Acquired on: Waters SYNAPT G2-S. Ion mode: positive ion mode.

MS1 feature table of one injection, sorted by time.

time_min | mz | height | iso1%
2.11 | 191.906 | 1.3e2 | -
2.11 | 178.900 | 7.2e1 | -
2.13 | 218.916 | 2.7e2 | -
2.13 | 136.915 | 1.6e2 | -
2.13 | 93.969 | 1.4e2 | -
2.14 | 194.107 | 4.6e2 | -
2.14 | 124.949 | 1.6e2 | -
2.14 | 196.902 | 1.5e2 | -
2.15 | 137.957 | 2.7e2 | -
2.15 | 138.957 | 2.3e2 | -
2.15 | 151.915 | 2.1e2 | -
2.17 | 201.877 | 2.2e2 | -
2.17 | 187.914 | 1.6e2 | -
2.17 | 184.873 | 1.4e2 | -
2.18 | 258.873 | 2.6e2 | -
2.18 | 184.876 | 2.5e2 | -
2.18 | 166.949 | 1.7e2 | -
2.18 | 103.950 | 1.0e2 | -
2.20 | 130.001 | 1.4e2 | -
2.20 | 207.972 | 1.4e2 | -
2.20 | 201.854 | 1.2e2 | -
2.20 | 191.133 | 1.1e2 | -
2.20 | 195.920 | 9.4e1 | -
2.21 | 158.953 | 4.8e2 | -
2.21 | 181.976 | 1.9e2 | -
2.21 | 131.075 | 1.2e2 | -
2.22 | 176.975 | 2.8e2 | -
2.22 | 139.956 | 2.5e2 | -
2.22 | 219.923 | 2.2e2 | -
2.22 | 105.028 | 2.0e2 | -
2.22 | 145.948 | 1.4e2 | -
2.22 | 170.917 | 9.7e1 | -
2.22 | 194.942 | 9.1e1 | -
2.23 | 301.058 | 2.2e2 | -
2.23 | 163.031 | 7.4e1 | -
2.25 | 134.935 | 3.2e2 | -
2.25 | 191.933 | 2.1e2 | -
2.25 | 192.930 | 1.6e2 | -
2.25 | 248.852 | 1.1e2 | -
2.26 | 125.980 | 1.7e2 | -
2.26 | 187.116 | 1.3e2 | -
2.26 | 113.935 | 1.1e2 | -
2.28 | 191.925 | 2.3e2 | -
2.28 | 217.847 | 2.0e2 | -
2.28 | 202.885 | 1.3e2 | -
2.28 | 152.897 | 1.2e2 | -
2.28 | 156.881 | 1.1e2 | -
2.28 | 184.915 | 7.3e1 | -
2.31 | 186.914 | 1.4e2 | -
2.32 | 156.033 | 3.0e2 | -
2.32 | 191.906 | 1.8e2 | -
2.32 | 429.215 | 1.7e2 | -
2.32 | 296.890 | 1.2e2 | -
2.33 | 428.009 | 1.4e2 | -
2.33 | 179.981 | 1.4e2 | -
2.33 | 114.967 | 1.1e2 | -
2.33 | 197.117 | 9.9e1 | -
2.34 | 187.913 | 2.4e2 | -
2.34 | 193.896 | 2.2e2 | -
2.34 | 182.951 | 2.2e2 | -
2.34 | 209.968 | 1.8e2 | -
2.34 | 428.018 | 1.2e2 | -
2.37 | 114.960 | 2.6e2 | -
2.39 | 217.849 | 2.2e2 | -
2.39 | 275.874 | 1.3e2 | -
2.39 | 155.967 | 6.8e1 | -
2.40 | 137.957 | 3.6e2 | -
2.40 | 114.978 | 2.1e2 | -
2.40 | 118.080 | 1.4e2 | -
2.40 | 263.850 | 1.2e2 | -
2.40 | 101.959 | 1.1e2 | -
2.40 | 317.032 | 1.0e2 | -
2.40 | 250.885 | 8.2e1 | -
2.40 | 318.773 | 7.6e1 | -
2.41 | 111.963 | 2.9e2 | -
2.41 | 142.953 | 2.3e2 | -
2.41 | 175.908 | 1.5e2 | -
2.41 | 219.926 | 1.2e2 | -
2.41 | 162.930 | 7.1e1 | -
2.41 | 105.957 | 5.7e1 | -
2.43 | 161.003 | 1.9e2 | -
2.43 | 140.952 | 1.9e2 | -
2.43 | 109.963 | 1.4e2 | -
2.43 | 194.943 | 1.3e2 | -
2.43 | 141.928 | 1.2e2 | -
2.43 | 111.086 | 9.4e1 | -
2.44 | 223.894 | 3.1e2 | -
2.44 | 134.935 | 2.2e2 | -
2.44 | 138.944 | 1.8e2 | -
2.44 | 131.996 | 7.8e1 | -
2.46 | 177.947 | 1.1e2 | -
2.47 | 104.003 | 4.1e2 | -
2.47 | 158.965 | 1.7e2 | -
2.47 | 133.920 | 9.1e1 | -
2.49 | 173.068 | 3.6e2 | -
2.49 | 138.956 | 2.9e2 | -
2.49 | 183.103 | 2.7e2 | -
2.49 | 175.912 | 1.7e2 | -
2.52 | 184.874 | 2.3e2 | -
2.52 | 347.797 | 1.2e2 | -
